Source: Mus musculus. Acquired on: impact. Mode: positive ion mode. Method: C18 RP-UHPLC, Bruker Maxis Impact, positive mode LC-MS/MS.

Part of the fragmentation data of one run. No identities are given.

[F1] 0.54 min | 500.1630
m/z 136.061 : 100 / 137.046 : 22 / 232.084 : 8 / 250.093 : 98 / 251.095 : 11.

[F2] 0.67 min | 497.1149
m/z 129.106 : 3 / 130.032 : 4 / 130.049 : 6 / 136.062 : 100 / 137.047 : 3 / 137.064 : 7 / 142.086 : 5 / 144.102 : 3 / 159.060 : 4 / 161.130 : 3 / 175.054 : 3 / 177.033 : 18 / 184.097 : 7 / 231.043 : 8 / 243.044 : 3 / 252.084 : 3 / 261.126 : 6 / 288.065 : 3 / 293.099 : 11 / 295.099 : 3 / 306.066 : 3 / 308.079 : 3 / 335.086 : 3 / 348.070 : 14 / 428.034 : 8 / 437.149 : 22 / 438.153 : 6.

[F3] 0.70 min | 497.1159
m/z 97.030 : 3 / 130.030 : 3 / 130.050 : 11 / 136.062 : 100 / 137.063 : 6 / 142.087 : 4 / 159.060 : 5 / 175.052 : 5 / 177.035 : 18 / 184.097 : 4 / 213.124 : 2 / 231.041 : 4 / 243.042 : 3 / 259.113 : 4 / 261.128 : 8 / 264.066 : 3 / 292.085 : 3 / 293.099 : 10 / 306.077 : 4 / 334.124 : 4 / 335.089 : 4 / 335.133 : 2 / 341.091 : 3 / 348.069 : 17 / 428.038 : 10 / 437.153 : 16 / 438.157 : 6 / 439.153 : 4.

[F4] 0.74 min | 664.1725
m/z 177.033 : 16 / 184.096 : 7 / 231.042 : 7 / 254.062 : 4 / 259.111 : 8 / 261.126 : 6 / 288.065 : 4 / 293.098 : 25 / 294.100 : 3 / 306.076 : 4 / 325.101 : 4 / 335.084 : 5 / 357.087 : 3 / 359.102 : 3 / 419.141 : 3 / 437.152 : 70 / 438.155 : 14 / 439.150 : 7 / 491.165 : 6 / 503.165 : 5 / 535.129 : 10 / 548.185 : 7 / 566.195 : 100 / 567.198 : 25 / 568.194 : 11 / 589.140 : 4 / 622.028 : 6 / 664.172 : 23.

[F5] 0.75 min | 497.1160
m/z 130.049 : 7 / 131.045 : 2 / 136.061 : 100 / 137.064 : 8 / 142.085 : 5 / 159.060 : 4 / 175.057 : 2 / 177.032 : 17 / 184.093 : 3 / 213.122 : 3 / 231.042 : 7 / 243.042 : 2 / 252.084 : 2 / 259.114 : 3 / 261.127 : 13 / 264.064 : 3 / 275.087 : 2 / 288.067 : 3 / 292.091 : 4 / 293.099 : 11 / 334.126 : 2 / 335.081 : 4 / 341.093 : 3 / 348.072 : 17 / 349.075 : 2 / 428.038 : 9 / 437.152 : 18 / 438.155 : 5.

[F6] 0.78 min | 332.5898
m/z 84.045 : 63 / 112.041 : 13 / 113.059 : 13 / 114.054 : 14 / 130.049 : 90 / 131.045 : 27 / 132.049 : 12 / 137.059 : 15 / 142.084 : 55 / 147.004 : 11 / 149.066 : 14 / 155.025 : 11 / 159.060 : 18 / 177.033 : 53 / 183.113 : 13 / 184.096 : 47 / 189.099 : 17 / 213.123 : 15 / 227.138 : 18 / 228.146 : 12 / 243.044 : 12 / 259.112 : 14 / 260.115 : 11 / 261.126 : 100 / 262.132 : 16 / 291.084 : 34 / 292.089 : 61 / 293.097 : 30.

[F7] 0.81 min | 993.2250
m/z 159.058 : 6 / 177.032 : 7 / 250.093 : 10 / 293.098 : 4 / 306.075 : 9 / 335.085 : 3 / 348.072 : 8 / 419.108 : 8 / 420.112 : 3 / 437.153 : 21 / 438.151 : 6 / 439.152 : 3 / 464.127 : 28 / 465.130 : 5 / 466.125 : 3 / 503.155 : 3 / 517.118 : 6 / 548.186 : 7 / 566.194 : 100 / 567.198 : 28 / 568.193 : 13 / 601.140 : 3 / 646.161 : 22 / 647.162 : 5 / 648.154 : 5 / 864.184 : 6 / 865.194 : 2 / 993.224 : 44.

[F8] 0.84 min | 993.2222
m/z 136.063 : 5 / 159.059 : 6 / 177.032 : 8 / 250.092 : 9 / 293.101 : 5 / 306.078 : 9 / 335.087 : 4 / 341.094 : 5 / 348.070 : 10 / 419.106 : 8 / 437.152 : 23 / 438.154 : 6 / 439.148 : 3 / 464.129 : 32 / 465.126 : 6 / 466.126 : 3 / 503.162 : 3 / 517.117 : 7 / 548.182 : 7 / 566.194 : 100 / 567.198 : 28 / 568.193 : 14 / 569.199 : 3 / 601.135 : 5 / 646.161 : 20 / 647.163 : 7 / 864.182 : 7 / 993.224 : 48.

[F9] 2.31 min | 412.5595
m/z 84.044 : 4 / 136.061 : 100 / 136.931 : 5 / 137.063 : 7 / 148.078 : 3 / 162.040 : 46 / 163.044 : 7 / 214.964 : 3 / 281.096 : 22 / 282.101 : 4 / 317.056 : 3 / 335.069 : 5 / 397.028 : 6.

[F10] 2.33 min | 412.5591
m/z 118.921 : 4 / 119.034 : 4 / 130.050 : 4 / 136.061 : 100 / 136.930 : 3 / 137.061 : 6 / 154.940 : 4 / 162.041 : 23 / 163.040 : 4 / 172.952 : 7 / 214.100 : 3 / 281.098 : 16 / 335.062 : 4 / 359.069 : 7 / 373.085 : 5 / 397.024 : 11.

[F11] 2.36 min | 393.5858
m/z 97.029 : 4 / 136.061 : 100 / 137.065 : 7 / 172.086 : 7 / 178.073 : 6 / 198.067 : 3 / 216.029 : 2 / 216.076 : 5 / 226.099 : 2 / 232.082 : 6 / 243.087 : 17 / 244.090 : 3 / 307.084 : 2 / 323.116 : 3 / 334.094 : 4 / 341.125 : 14 / 342.129 : 2 / 359.135 : 9.

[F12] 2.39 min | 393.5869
m/z 97.029 : 3 / 136.061 : 100 / 137.064 : 6 / 159.092 : 2 / 172.087 : 4 / 178.072 : 7 / 184.091 : 2 / 198.067 : 2 / 198.101 : 2 / 209.106 : 3 / 216.077 : 4 / 224.120 : 2 / 229.082 : 2 / 232.084 : 6 / 243.086 : 19 / 323.115 : 2 / 334.096 : 4 / 341.126 : 10 / 342.127 : 2 / 359.135 : 7 / 360.139 : 2.

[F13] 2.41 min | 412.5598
m/z 136.061 : 100 / 137.065 : 13 / 154.941 : 6 / 190.962 : 4 / 214.961 : 4 / 317.056 : 6 / 335.067 : 12 / 336.069 : 3 / 341.059 : 6 / 359.069 : 4 / 379.012 : 6 / 397.027 : 16 / 398.024 : 4.

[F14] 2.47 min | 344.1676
m/z 84.049 : 6 / 84.079 : 5 / 86.098 : 5 / 104.053 : 13 / 110.071 : 100 / 111.073 : 6 / 129.100 : 8 / 136.061 : 16 / 155.097 : 5 / 156.077 : 32 / 188.099 : 6 / 202.108 : 8 / 257.115 : 5 / 266.124 : 5 / 269.105 : 5 / 275.123 : 8 / 290.123 : 7.

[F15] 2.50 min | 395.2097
m/z 129.104 : 6 / 136.061 : 100 / 137.063 : 10 / 172.084 : 6 / 178.071 : 9 / 216.083 : 5 / 229.087 : 6 / 232.084 : 7 / 243.084 : 21 / 244.092 : 10 / 341.128 : 8 / 359.139 : 9.

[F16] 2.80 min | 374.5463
m/z 70.066 : 5 / 84.082 : 3 / 112.087 : 3 / 115.088 : 3 / 129.103 : 3 / 130.065 : 12 / 130.085 : 5 / 147.111 : 5 / 159.090 : 5 / 169.075 : 7 / 169.132 : 7 / 170.061 : 5 / 172.087 : 18 / 181.097 : 2 / 198.067 : 6 / 198.097 : 2 / 199.087 : 4 / 200.082 : 6 / 212.139 : 2 / 216.076 : 14 / 225.064 : 3 / 243.087 : 100 / 244.091 : 8 / 246.181 : 2 / 294.120 : 2 / 326.161 : 5 / 359.136 : 5 / 368.242 : 2.

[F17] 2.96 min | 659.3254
m/z 70.066 : 6 / 84.083 : 5 / 129.101 : 9 / 133.061 : 6 / 136.075 : 10 / 141.102 : 6 / 169.097 : 11 / 181.061 : 4 / 181.132 : 3 / 199.070 : 4 / 213.087 : 9 / 217.081 : 5 / 230.113 : 100 / 231.117 : 15 / 238.080 : 4 / 240.133 : 5 / 256.092 : 5 / 259.103 : 9 / 260.106 : 3 / 301.149 : 3 / 330.139 : 5 / 343.128 : 3 / 352.128 : 3 / 370.137 : 3 / 388.146 : 8 / 398.205 : 6 / 459.180 : 15 / 462.268 : 6.

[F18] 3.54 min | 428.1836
m/z 86.098 : 3 / 120.077 : 7 / 129.104 : 7 / 281.130 : 5 / 371.202 : 5 / 398.164 : 3 / 410.172 : 19 / 411.176 : 8 / 428.182 : 100.

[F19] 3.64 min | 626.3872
m/z 129.101 : 2 / 212.102 : 10 / 297.191 : 10 / 325.188 : 11 / 326.191 : 3 / 410.277 : 3 / 438.274 : 5 / 477.991 : 2 / 478.989 : 4 / 540.005 : 3 / 541.009 : 10 / 542.013 : 3 / 559.021 : 2 / 622.023 : 3 / 623.032 : 100 / 624.033 : 27 / 626.389 : 6.

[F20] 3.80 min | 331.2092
m/z 109.102 : 12 / 127.112 : 4 / 130.997 : 2 / 149.057 : 3 / 329.192 : 7 / 331.209 : 100.

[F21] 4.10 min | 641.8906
m/z 86.097 : 2 / 143.117 : 2 / 145.059 : 2 / 186.087 : 2 / 217.133 : 3 / 287.171 : 3 / 552.230 : 100 / 552.730 : 2 / 553.233 : 29 / 554.239 : 13 / 570.240 : 39 / 571.246 : 11 / 572.251 : 3 / 588.247 : 9 / 589.250 : 3.

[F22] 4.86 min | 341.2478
m/z 105.070 : 20 / 107.086 : 22 / 109.101 : 11 / 119.085 : 25 / 131.085 : 14 / 133.100 : 19 / 143.082 : 17 / 145.100 : 27 / 147.116 : 28 / 157.101 : 22 / 159.117 : 31 / 161.130 : 13 / 171.117 : 68 / 172.120 : 11 / 173.133 : 43 / 185.133 : 33 / 187.149 : 24 / 197.132 : 14 / 199.147 : 34 / 213.164 : 34 / 227.180 : 12 / 233.151 : 11 / 239.180 : 26 / 247.170 : 15 / 254.202 : 24 / 259.173 : 13 / 281.226 : 43 / 341.249 : 100.

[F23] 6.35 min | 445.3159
m/z 316.195 : 4 / 419.177 : 4 / 437.190 : 4 / 443.248 : 10 / 445.313 : 100.

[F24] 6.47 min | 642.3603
m/z 122.059 : 15 / 140.068 : 8 / 152.071 : 9 / 188.093 : 38 / 189.092 : 3 / 206.101 : 9 / 220.038 : 9 / 294.072 : 9 / 339.290 : 100 / 340.293 : 23 / 357.191 : 3 / 540.309 : 14 / 541.295 : 2 / 558.319 : 37 / 559.320 : 12 / 588.333 : 7 / 606.345 : 4 / 607.348 : 3 / 639.380 : 3 / 642.366 : 3.

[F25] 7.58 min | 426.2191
m/z 311.296 : 100 / 339.222 : 35 / 355.219 : 79 / 357.231 : 31 / 365.196 : 24 / 423.315 : 21 / 426.216 : 29.

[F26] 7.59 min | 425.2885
m/z 321.207 : 8 / 337.213 : 10 / 355.219 : 29 / 423.308 : 12 / 425.290 : 100.

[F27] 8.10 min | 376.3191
m/z 205.018 : 4 / 255.070 : 4 / 333.147 : 7 / 334.166 : 6 / 335.165 : 13 / 337.204 : 26 / 352.177 : 4 / 376.319 : 100.

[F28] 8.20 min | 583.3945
m/z 117.093 : 3 / 389.252 : 3 / 447.293 : 4 / 558.014 : 2 / 583.394 : 100.

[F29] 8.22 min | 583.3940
m/z 389.220 : 2 / 389.254 : 4 / 447.293 : 3 / 505.327 : 3 / 558.019 : 4 / 580.390 : 3 / 581.391 : 2 / 583.394 : 100.

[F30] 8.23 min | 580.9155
m/z 117.089 : 91 / 447.293 : 95 / 505.337 : 100.

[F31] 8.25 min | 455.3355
m/z 453.323 : 13 / 455.334 : 100.

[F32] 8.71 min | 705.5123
m/z 702.517 : 6 / 703.531 : 9 / 705.514 : 100.

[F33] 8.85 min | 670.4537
m/z 145.049 : 2 / 283.261 : 3 / 311.300 : 2 / 670.458 : 100.

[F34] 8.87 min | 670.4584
m/z 389.249 : 3 / 505.340 : 3 / 670.457 : 100.

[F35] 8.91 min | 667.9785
m/z 311.298 : 50 / 389.255 : 52 / 505.339 : 100 / 665.433 : 88 / 666.440 : 49.

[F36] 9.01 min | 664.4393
m/z 662.460 : 6 / 664.438 : 100.

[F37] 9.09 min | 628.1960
m/z 73.047 : 15 / 149.046 : 11 / 167.056 : 12 / 223.064 : 71 / 224.066 : 12 / 225.045 : 39 / 266.998 : 10 / 281.054 : 14 / 285.010 : 47 / 286.012 : 7 / 287.012 : 7 / 297.086 : 11 / 299.062 : 60 / 300.060 : 15 / 301.059 : 14 / 303.016 : 6 / 355.070 : 100 / 356.072 : 36 / 357.067 : 19 / 359.029 : 18 / 360.034 : 11 / 361.025 : 7 / 371.108 : 19 / 372.103 : 7 / 373.077 : 7 / 429.095 : 13 / 431.087 : 6 / 625.041 : 15.

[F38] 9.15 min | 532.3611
m/z 133.084 : 2 / 365.104 : 2 / 525.289 : 3 / 530.391 : 4 / 532.360 : 100.

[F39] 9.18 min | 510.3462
m/z 177.113 : 3 / 507.401 : 4 / 508.411 : 4 / 508.585 : 3 / 510.347 : 100.

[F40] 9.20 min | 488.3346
m/z 133.082 : 7 / 177.113 : 6 / 488.333 : 100.

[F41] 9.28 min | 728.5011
m/z 337.111 : 4 / 413.266 : 6 / 447.295 : 4 / 505.341 : 6 / 621.411 : 5 / 728.499 : 100.

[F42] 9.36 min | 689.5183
m/z 689.221 : 1 / 689.387 : 1 / 689.518 : 100.

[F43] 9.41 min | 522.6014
m/z 210.188 : 3 / 291.113 : 5 / 347.175 : 11 / 348.179 : 4 / 403.246 : 4 / 481.288 : 14 / 482.288 : 4 / 485.355 : 4 / 520.485 : 4 / 522.600 : 100.

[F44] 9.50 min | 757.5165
m/z 447.295 : 6 / 505.334 : 5 / 755.493 : 4 / 757.520 : 100.
